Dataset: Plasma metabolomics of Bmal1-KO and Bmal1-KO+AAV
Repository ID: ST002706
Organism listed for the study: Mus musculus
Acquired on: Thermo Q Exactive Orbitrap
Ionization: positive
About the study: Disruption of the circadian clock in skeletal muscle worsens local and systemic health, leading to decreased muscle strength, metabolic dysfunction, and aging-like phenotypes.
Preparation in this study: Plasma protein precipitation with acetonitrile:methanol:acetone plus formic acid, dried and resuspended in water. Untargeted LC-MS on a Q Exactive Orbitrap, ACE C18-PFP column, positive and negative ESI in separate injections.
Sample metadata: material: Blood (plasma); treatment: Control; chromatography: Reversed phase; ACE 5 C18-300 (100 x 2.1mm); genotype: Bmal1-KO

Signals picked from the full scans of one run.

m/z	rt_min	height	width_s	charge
185.190	11.37	1.6e5	3	1
223.132	11.37	1.4e5	3	-
272.185	11.37	1.6e5	4	1
81.521	11.39	5.8e5	2	-
183.138	11.39	2.6e5	7	1
81.521	11.42	6.1e5	3	-
228.159	11.46	4.0e5	3	1
251.181	11.46	1.2e5	12	-
237.146	11.46	2.8e5	5	1
266.151	11.46	1.6e5	11	-
201.184	11.47	4.0e5	3	1
134.045	11.47	2.2e5	3	-
125.071	11.47	1.1e5	82	-
250.177	11.48	8.6e5	12	-
81.521	11.49	6.9e5	3	-
102.536	11.49	4.9e5	84	-
73.532	11.49	1.4e5	15	-
104.030	11.49	1.2e5	82	-
225.111	11.49	1.2e5	3	-
81.521	11.51	5.7e5	1	-
376.201	11.51	1.2e5	3	1
228.231	11.52	6.7e5	3	1
252.158	11.52	1.7e5	3	1
104.107	11.52	1.5e5	5	-
81.521	11.53	5.7e5	2	-
215.164	11.55	4.7e5	3	1
81.521	11.56	5.6e5	2	-
225.196	11.56	1.7e5	3	-
239.163	11.56	3.0e5	3	1
261.145	11.56	1.2e5	2	-
229.121	11.57	2.6e5	2	1
143.547	11.57	5.2e5	5	-
156.071	11.57	3.4e5	4	2
135.558	11.57	2.4e5	3	-
154.535	11.57	1.5e5	3	-
597.214	11.58	8.0e5	2	-
862.347	11.58	3.1e5	2	1
79.054	11.58	1.9e5	1	-
569.214	11.58	1.6e5	2	-
834.345	11.58	2.7e5	2	1
132.038	11.58	2.1e5	2	-
123.033	11.58	1.2e5	3	-
840.356	11.58	1.2e5	2	-
232.057	11.58	9.5e5	2	-
154.033	11.58	8.0e5	4	-
107.049	11.58	6.5e5	3	1
207.054	11.58	6.3e5	3	2
77.039	11.58	5.8e5	2	-
91.054	11.58	5.3e5	3	-
304.094	11.58	4.4e5	2	-
148.076	11.58	4.0e5	3	-
229.048	11.58	3.5e5	3	-
333.583	11.58	3.1e5	2	2
185.059	11.58	2.6e5	3	-
181.121	11.58	2.2e5	5	-
361.613	11.58	2.0e5	2	-
145.529	11.58	2.0e5	3	-
884.329	11.58	2.0e5	2	1
104.062	11.58	1.9e5	2	-
553.248	11.58	1.9e5	2	-
152.551	11.58	1.4e5	3	-
133.520	11.58	1.3e5	2	-
856.328	11.58	1.3e5	2	-
192.065	11.59	4.4e5	3	-
598.218	11.59	3.3e5	2	-
591.206	11.59	2.1e5	2	-
289.048	11.59	1.6e5	2	-
637.228	11.59	1.5e5	2	-
326.075	11.59	1.4e5	2	-
613.187	11.59	1.4e5	2	1
207.112	11.59	1.3e5	3	-
223.096	11.59	1.5e5	3	-
74.024	11.59	1.5e5	2	-
157.553	11.59	1.4e5	3	-
311.196	11.59	1.3e5	1	-
137.040	11.59	1.3e5	3	-
119.073	11.59	1.2e5	2	-
190.085	11.59	7.6e5	3	1
150.062	11.59	3.2e5	3	-
592.260	11.59	2.8e5	2	-
901.349	11.59	1.6e5	2	1
169.094	11.59	1.6e5	2	-
145.064	11.59	1.5e5	4	-
923.336	11.59	1.3e5	2	-
118.065	11.60	9.9e5	3	1
121.078	11.60	2.5e5	3	-
144.563	11.60	6.2e5	4	-
253.142	11.60	3.0e5	4	-
187.086	11.60	7.1e5	3	-
636.225	11.60	3.7e5	2	-
271.069	11.60	3.5e5	2	-
84.064	11.60	2.9e5	6	-
349.111	11.60	2.2e5	3	-
117.057	11.60	2.0e5	3	-
170.058	11.60	1.9e5	3	-
675.233	11.60	1.4e5	2	-
301.073	11.60	1.3e5	1	-
873.356	11.60	1.3e5	2	-
631.271	11.61	5.9e5	2	-
132.081	11.61	5.9e5	3	-
